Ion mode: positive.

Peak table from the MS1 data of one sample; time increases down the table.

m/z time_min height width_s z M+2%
614.564 15.80 3.9e1 4 - -
407.339 15.80 3.5e1 4 - -
506.473 15.80 2.8e1 7 - -
659.632 15.80 2.7e1 4 - -
509.486 15.80 2.1e1 8 - -
495.471 15.80 1.7e1 3 - -
729.702 15.80 1.1e1 4 - -
145.960 15.80 3.8e1 9 - -
546.509 15.80 3.7e1 6 - -
672.637 15.80 3.5e1 11 - -
673.651 15.80 2.9e1 4 - -
520.494 15.80 2.9e1 4 - -
603.561 15.80 2.9e1 4 - -
573.507 15.80 2.2e1 5 - -
689.689 15.80 1.8e1 10 - -
641.568 15.80 1.8e1 5 - -
510.502 15.81 4.4e1 9 - -
630.599 15.81 4.3e1 11 - -
558.510 15.81 2.9e1 17 - -
575.540 15.81 2.7e1 8 - -
601.554 15.81 2.5e1 5 - -
661.660 15.81 2.1e1 5 - -
939.578 15.81 1.9e1 5 - -
536.519 15.82 5.6e1 8 - -
624.646 15.82 4.9e1 4 - -
549.518 15.82 3.2e1 18 - -
611.632 15.82 2.7e1 5 - -
637.641 15.82 2.5e1 4 - -
507.472 15.82 2.2e1 9 - -
544.498 15.82 1.6e1 3 - -
136.020 15.82 1.6e1 5 - -
596.598 15.83 5.4e1 10 - -
540.550 15.83 5.4e1 8 - -
650.653 15.83 4.7e1 3 - -
579.564 15.83 3.8e1 5 - -
535.496 15.83 3.5e1 8 - -
498.507 15.83 3.3e1 12 - -
537.515 15.83 3.2e1 4 - -
688.664 15.83 2.4e1 5 - -
570.613 15.83 2.4e1 4 - -
457.340 15.83 1.1e1 5 - -
534.503 15.84 4.3e1 30 - -
609.623 15.84 3.5e1 15 - -
678.684 15.84 3.1e1 5 - -
628.576 15.84 3.1e1 10 - -
570.487 15.84 2.0e1 4 - -
124.088 15.84 1.2e1 5 - -
632.617 15.85 5.3e1 8 - -
660.636 15.85 4.9e1 7 - -
494.474 15.85 3.1e1 6 - -
507.275 15.85 1.6e1 6 - -
597.493 15.85 1.4e1 7 - -
302.902 15.85 1.0e1 6 - -
607.595 15.86 4.5e1 12 - -
186.982 15.86 4.2e1 16 - -
496.486 15.86 3.5e1 3 - -
631.596 15.86 3.0e1 5 - -
165.990 15.86 2.0e1 7 - -
584.617 15.86 1.9e1 4 - -
588.548 15.86 5.0e1 11 - -
579.573 15.86 4.6e1 5 - -
223.991 15.86 3.9e1 13 - -
652.670 15.86 3.7e1 12 - -
165.995 15.86 2.6e1 9 - -
684.636 15.86 2.4e1 3 - -
655.591 15.86 1.9e1 4 - -
487.391 15.86 1.5e1 4 - -
450.395 15.86 1.5e1 4 - -
569.582 15.87 3.2e1 7 - -
625.652 15.87 2.6e1 8 - -
396.224 15.87 1.4e1 5 - -
712.644 15.87 1.1e1 4 - -
582.588 15.88 5.5e1 10 - -
512.517 15.88 5.0e1 3 - -
551.530 15.88 3.5e1 4 - -
679.672 15.88 2.8e1 4 - -
570.473 15.88 2.4e1 6 - -
640.565 15.88 2.4e1 4 - -
244.886 15.88 1.6e1 3 - -
553.550 15.89 4.0e1 9 - -
609.607 15.89 3.5e1 8 - -
509.498 15.89 2.4e1 3 - -
665.671 15.89 2.4e1 6 - -
718.719 15.89 2.0e1 5 - -
102.126 15.89 1.6e1 9 - -
624.639 15.90 5.6e1 6 - -
574.538 15.90 4.7e1 7 - -
595.603 15.90 4.3e1 6 - -
644.618 15.90 3.8e1 4 - -
647.623 15.90 3.8e1 4 - -
523.494 15.90 2.7e1 2 - -
112.088 15.90 1.0e1 12 - -
662.659 15.91 4.7e1 19 - -
660.646 15.91 4.6e1 6 - -
567.570 15.91 4.4e1 5 - -
633.607 15.91 3.3e1 6 - -
928.259 15.91 1.2e1 3 - -
747.571 15.91 8.7e0 4 - -
171.147 15.91 8.1e0 5 - -
565.551 15.91 4.8e1 19 - -
145.958 15.91 3.2e1 4 - -
115.964 15.91 1.8e1 7 - -
599.539 15.91 1.6e1 5 - -
673.673 15.91 1.1e1 4 - -
563.545 15.92 3.9e1 11 - -
637.651 15.92 3.1e1 7 - -
511.491 15.92 2.6e1 7 - -
480.451 15.92 2.3e1 6 - -
339.340 15.92 2.1e1 4 - -
138.984 15.92 1.7e1 6 - -
486.501 15.92 1.3e1 5 - -
473.359 15.92 1.3e1 7 - -
721.699 15.92 1.0e1 5 - -
114.014 15.92 9.1e0 5 - -
595.593 15.93 4.1e1 6 - -
146.982 15.93 3.6e1 12 - -
642.587 15.93 3.0e1 3 - -
539.527 15.93 3.0e1 5 - -
657.611 15.93 1.9e1 3 - -
650.665 15.94 5.1e1 6 - -
526.535 15.94 4.9e1 5 - -
667.682 15.94 1.6e1 3 - -
335.271 15.94 1.1e1 3 - -
602.574 15.95 5.4e1 7 - -
577.545 15.95 4.0e1 5 - -
678.691 15.95 3.4e1 4 - -
732.729 15.95 1.7e1 11 - -
551.528 15.96 3.9e1 4 - -
546.506 15.96 3.7e1 10 - -
691.686 15.96 2.2e1 9 - -
710.650 15.96 1.5e1 6 - -
701.675 15.96 1.4e1 3 - -
421.353 15.96 9.1e0 4 - -
548.518 15.97 5.4e1 40 - -
635.618 15.97 3.4e1 5 - -
704.706 15.97 2.2e1 6 - -
443.329 15.97 1.6e1 7 - -
583.608 15.97 3.1e1 7 - -
284.915 15.97 2.7e1 6 - -
395.228 15.97 1.7e1 7 - -
703.699 15.97 1.4e1 7 - -
581.582 15.98 5.3e1 20 - -
638.642 15.98 4.9e1 5 - -
140.993 15.98 4.1e1 3 - -
663.653 15.98 3.2e1 6 - -
643.603 15.98 2.4e1 5 - -
110.020 15.98 1.6e1 5 - -
734.758 15.98 1.5e1 5 - -
717.695 15.98 1.4e1 3 - -
341.263 15.98 1.2e1 4 - -
644.610 15.99 4.7e1 8 - -
589.545 15.99 3.2e1 5 - -
537.526 15.99 3.2e1 3 - -
575.537 15.99 2.6e1 7 - -
445.324 15.99 2.2e1 4 - -
101.009 15.99 1.6e1 15 - -
579.565 16.00 4.8e1 19 - -
676.673 16.00 4.5e1 10 - -
482.475 16.00 2.7e1 2 - -
245.885 16.00 2.7e1 9 - -
391.295 16.00 1.5e1 4 - -
486.511 16.00 1.3e1 4 - -
928.251 16.00 1.2e1 6 - -
491.439 16.00 1.1e1 4 - -
536.516 16.01 5.3e1 6 - -
406.334 16.01 4.8e1 12 - -
660.640 16.01 4.7e1 4 - -
539.539 16.01 3.7e1 11 - -
182.195 16.01 3.5e1 5 - -
649.645 16.01 3.3e1 6 - -
357.269 16.01 2.6e1 5 - -
559.512 16.01 1.9e1 10 - -
610.618 16.02 5.7e1 6 - -
605.585 16.02 4.8e1 18 - -
621.605 16.02 3.7e1 15 - -
619.595 16.02 3.6e1 4 - -
493.453 16.02 1.8e1 7 - -
501.406 16.02 1.0e1 3 - -
182.967 16.02 4.7e1 13 - -
644.621 16.02 3.8e1 6 - -
637.635 16.02 3.3e1 4 - -
103.958 16.02 2.9e1 16 - -
528.542 16.02 2.7e1 11 - -
407.341 16.02 2.2e1 5 - -
250.180 16.02 1.7e1 7 - -
664.664 16.03 4.8e1 8 - -
678.698 16.03 4.2e1 5 - -
628.577 16.03 3.6e1 4 - -
586.539 16.03 3.2e1 9 - -
537.520 16.03 3.2e1 6 - -
516.465 16.03 1.5e1 5 - -
293.292 16.03 1.4e1 4 - -
658.637 16.04 4.2e1 3 - -
532.476 16.04 3.4e1 7 - -
544.493 16.04 2.2e1 5 - -
445.311 16.04 1.7e1 4 - -
524.513 16.05 5.6e1 4 - -
140.998 16.05 4.2e1 5 - -
586.523 16.05 3.2e1 5 - -
645.618 16.05 3.1e1 5 - -
639.652 16.05 2.3e1 8 - -
531.387 16.05 1.0e1 4 - -
476.435 16.05 9.9e0 3 - -
572.522 16.06 3.0e1 6 - -
549.516 16.06 2.8e1 5 - -
354.381 16.06 2.4e1 6 - -
577.552 16.07 3.2e1 3 - -
494.471 16.07 2.7e1 12 - -
401.287 16.07 2.5e1 7 - -
136.028 16.07 1.9e1 5 - -
515.401 16.07 9.1e0 5 - -
510.494 16.08 4.8e1 14 - -
553.554 16.08 3.8e1 7 - -
715.191 16.08 2.2e1 3 - -
602.564 16.08 5.5e1 8 - -
658.617 16.08 4.1e1 4 - -
688.673 16.08 3.7e1 7 - -
569.580 16.08 3.3e1 6 - -
668.608 16.08 2.2e1 3 - -
599.523 16.08 2.1e1 8 - -
149.022 16.08 1.3e1 5 - -
484.383 16.08 1.2e1 4 - -
632.606 16.09 5.7e1 7 - -
536.521 16.09 5.3e1 12 - -
581.582 16.09 4.9e1 6 - -
614.556 16.09 4.3e1 4 - -
146.986 16.09 4.1e1 9 - -
453.791 16.09 1.7e1 4 - -
648.649 16.10 5.2e1 14 - -
610.632 16.10 4.8e1 2 - -
619.606 16.10 3.8e1 3 - -
661.644 16.10 2.8e1 7 - -
927.232 16.10 1.7e1 4 - -
393.305 16.10 1.3e1 5 - -
633.608 16.11 3.8e1 5 - -
140.995 16.11 3.8e1 11 - -
718.722 16.11 1.9e1 5 - -
556.467 16.11 1.6e1 4 - -
937.594 16.11 1.4e1 5 - -
690.689 16.12 3.5e1 14 - -
572.509 16.12 2.8e1 6 - -
443.340 16.12 2.0e1 7 - -
217.112 16.12 1.3e1 4 - -
165.995 16.12 1.2e1 4 - -
243.891 16.13 4.9e1 5 - -
577.544 16.13 4.0e1 3 - -
547.500 16.13 2.8e1 6 - -
384.349 16.13 2.4e1 10 - -
583.589 16.13 2.4e1 3 - -
667.702 16.13 1.6e1 4 - -
101.511 16.13 1.6e1 6 - -
588.545 16.13 5.0e1 11 - -
660.637 16.13 4.7e1 7 - -
635.638 16.13 3.2e1 4 - -
170.098 16.13 1.5e1 9 - -
523.506 16.14 2.5e1 4 - -
720.739 16.14 1.6e1 3 - -
100.011 16.14 1.6e1 8 - -
489.334 16.14 1.6e1 3 - -
355.286 16.14 1.5e1 7 - -
729.679 16.14 1.1e1 5 - -
616.572 16.15 5.3e1 3 - -
607.603 16.15 4.6e1 13 - -
631.591 16.15 4.5e1 5 - -
555.566 16.15 2.9e1 3 - -
556.581 16.15 2.5e1 5 - -
674.653 16.16 4.5e1 7 - -
647.632 16.16 3.4e1 17 - -
601.546 16.16 3.0e1 4 - -
561.513 16.16 2.9e1 5 - -
468.448 16.16 2.1e1 7 - -
663.459 16.16 1.9e1 4 - -
101.012 16.16 9.2e0 5 - -
596.616 16.17 5.6e1 4 - -
686.663 16.17 3.0e1 4 - -
509.490 16.17 2.4e1 5 - -
616.585 16.18 5.1e1 6 - -
595.605 16.18 4.3e1 15 - -
508.487 16.18 2.9e1 9 - -
718.709 16.18 2.1e1 4 - -
927.246 16.18 1.8e1 5 - -
694.738 16.18 1.8e1 5 - -
105.959 16.18 1.4e1 4 - -
526.424 16.18 1.3e1 5 - -
184.989 16.19 5.4e1 3 - -
573.500 16.19 2.9e1 3 - -
313.231 16.19 2.3e1 4 - -
667.688 16.19 1.6e1 2 - -
521.491 16.19 1.6e1 2 - -
512.526 16.19 3.2e1 3 - -
182.968 16.19 3.1e1 6 - -
542.561 16.19 2.6e1 10 - -
391.284 16.19 1.6e1 3 - -
693.685 16.19 1.4e1 5 - -
668.719 16.19 1.2e1 4 - -
357.268 16.20 3.4e1 7 - -
702.681 16.20 3.2e1 9 - -
142.994 16.20 2.0e1 4 - -
730.693 16.20 1.9e1 5 - -
102.092 16.20 1.8e1 6 - -
639.553 16.20 1.6e1 4 - -
101.507 16.20 1.1e1 4 - -
633.610 16.21 4.2e1 4 - -
637.642 16.21 3.4e1 12 - -
510.508 16.21 3.3e1 4 - -
401.294 16.21 2.8e1 9 - -
677.675 16.21 2.7e1 7 - -
184.986 16.22 4.9e1 18 - -
591.567 16.22 4.4e1 6 - -
525.514 16.22 3.8e1 16 - -
495.464 16.22 1.8e1 7 - -
146.982 16.23 4.4e1 41 - -
553.552 16.23 4.3e1 9 - -
551.530 16.23 3.7e1 3 - -
722.727 16.23 2.2e1 4 - -
624.646 16.24 4.6e1 6 - -
535.499 16.24 2.6e1 6 - -
555.572 16.24 2.4e1 5 - -
540.542 16.24 4.9e1 4 - -
676.670 16.24 4.7e1 10 - -
690.689 16.24 4.1e1 18 - -
717.597 16.24 1.3e1 3 - -
630.590 16.25 4.4e1 9 - -
522.499 16.25 4.1e1 6 - -
588.545 16.25 3.7e1 4 - -
603.564 16.25 3.6e1 4 - -
575.531 16.25 3.5e1 14 - -
243.888 16.25 3.4e1 3 - -
563.533 16.25 3.4e1 8 - -
583.600 16.25 3.3e1 8 - -
645.608 16.25 3.2e1 10 - -
675.669 16.25 2.9e1 4 - -
561.524 16.25 2.4e1 4 - -
110.017 16.25 8.1e0 6 - -
638.660 16.26 3.4e1 7 - -
701.671 16.26 2.5e1 6 - -
484.398 16.26 1.7e1 4 - -
124.086 16.26 1.1e1 8 - -
494.468 16.27 3.1e1 4 - -
651.675 16.27 2.4e1 3 - -
341.276 16.27 2.1e1 5 - -
100.014 16.27 1.6e1 9 - -
327.253 16.27 1.5e1 5 - -
536.526 16.28 4.9e1 3 - -
646.631 16.28 4.5e1 3 - -
586.534 16.28 3.3e1 6 - -
182.964 16.28 3.2e1 7 - -
103.958 16.28 2.7e1 7 - -
217.106 16.28 2.5e1 3 - -
424.382 16.28 2.3e1 5 - -
523.507 16.28 2.0e1 4 - -
429.311 16.28 2.0e1 4 - -
740.685 16.28 1.3e1 4 - -
650.656 16.29 5.7e1 20 - -
140.997 16.29 3.3e1 4 - -
525.526 16.29 2.9e1 5 - -
675.660 16.29 2.1e1 9 - -
339.347 16.29 1.8e1 9 - -
607.592 16.29 5.2e1 5 - -
534.500 16.29 4.2e1 25 - -
654.609 16.29 2.6e1 6 - -
716.712 16.29 2.0e1 6 - -
526.541 16.30 4.1e1 7 - -
644.618 16.30 4.0e1 5 - -
628.582 16.30 3.9e1 16 - -
678.690 16.30 3.9e1 4 - -
688.657 16.30 3.3e1 6 - -
243.885 16.30 3.0e1 6 - -
546.508 16.30 2.7e1 4 - -
511.505 16.30 2.1e1 9 - -
732.727 16.30 1.7e1 7 - -
707.733 16.30 1.4e1 4 - -
713.570 16.30 9.1e0 5 - -
664.669 16.31 5.4e1 17 - -
595.596 16.31 4.2e1 13 - -
609.620 16.31 3.7e1 12 - -
547.505 16.31 3.0e1 9 - -
484.386 16.31 2.4e1 6 - -
505.439 16.31 1.7e1 7 - -
466.429 16.31 1.5e1 8 - -
489.330 16.31 1.2e1 5 - -
616.571 16.32 5.0e1 5 - -
551.540 16.32 3.9e1 3 - -
684.637 16.32 2.4e1 6 - -
528.549 16.32 2.4e1 8 - -
483.452 16.32 1.7e1 5 - -
105.955 16.32 1.2e1 5 - -
600.540 16.33 3.8e1 5 - -
399.308 16.33 3.1e1 4 - -
626.644 16.33 3.0e1 4 - -
706.712 16.33 2.7e1 9 - -
536.517 16.34 5.0e1 15 - -
658.632 16.34 4.2e1 8 - -
539.544 16.34 3.6e1 5 - -
532.487 16.34 2.5e1 9 - -
660.647 16.35 5.4e1 8 - -
602.558 16.35 5.4e1 6 - -
646.624 16.35 5.3e1 4 - -
560.516 16.35 3.2e1 9 - -
643.573 16.35 2.4e1 4 - -
